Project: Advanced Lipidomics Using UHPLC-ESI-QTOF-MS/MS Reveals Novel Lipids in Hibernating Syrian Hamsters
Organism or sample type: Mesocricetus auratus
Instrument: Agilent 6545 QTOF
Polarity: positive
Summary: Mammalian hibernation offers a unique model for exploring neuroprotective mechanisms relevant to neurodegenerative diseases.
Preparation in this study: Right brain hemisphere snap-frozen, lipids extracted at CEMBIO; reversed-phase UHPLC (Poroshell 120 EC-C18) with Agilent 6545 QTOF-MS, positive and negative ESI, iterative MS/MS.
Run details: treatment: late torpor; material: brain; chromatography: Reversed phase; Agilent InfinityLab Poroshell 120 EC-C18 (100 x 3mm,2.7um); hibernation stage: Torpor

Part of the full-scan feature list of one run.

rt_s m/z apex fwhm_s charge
938 866.813 1.2e3 22 1
938 165.138 6.6e2 46 -
938 553.371 6.0e2 33 -
938 703.538 5.9e2 90 -
938 214.012 5.7e2 19 -
938 736.997 5.1e2 24 -
938 680.481 5.1e2 22 -
938 179.118 4.9e2 14 -
938 959.879 4.8e2 24 -
939 349.020 6.0e2 23 -
939 787.017 5.4e2 16 -
939 186.221 4.6e2 11 -
940 480.989 1.3e3 342 -
940 370.387 8.0e2 318 -
940 851.814 7.0e2 6 1
940 733.550 5.0e2 17 -
941 363.311 9.5e2 344 -
941 838.770 5.8e2 17 -
941 585.444 4.9e2 13 -
941 972.938 4.8e2 14 -
942 415.276 5.9e2 10 -
942 122.097 5.5e2 24 -
942 566.427 5.3e2 7 -
942 273.184 5.2e2 8 -
942 470.395 4.4e2 9 -
943 660.990 1.1e3 318 -
943 467.181 5.0e2 9 -
943 879.812 4.8e2 31 -
944 381.341 6.8e2 64 -
944 414.982 5.7e2 30 -
944 590.533 5.1e2 12 -
944 256.299 5.1e2 16 -
944 343.130 5.1e2 12 -
944 797.016 4.8e2 18 -
944 172.132 4.7e2 8 -
945 421.004 1.8e3 346 -
945 976.971 8.2e2 9 1
945 158.154 7.9e2 45 -
945 521.336 5.7e2 65 -
945 217.104 5.4e2 15 -
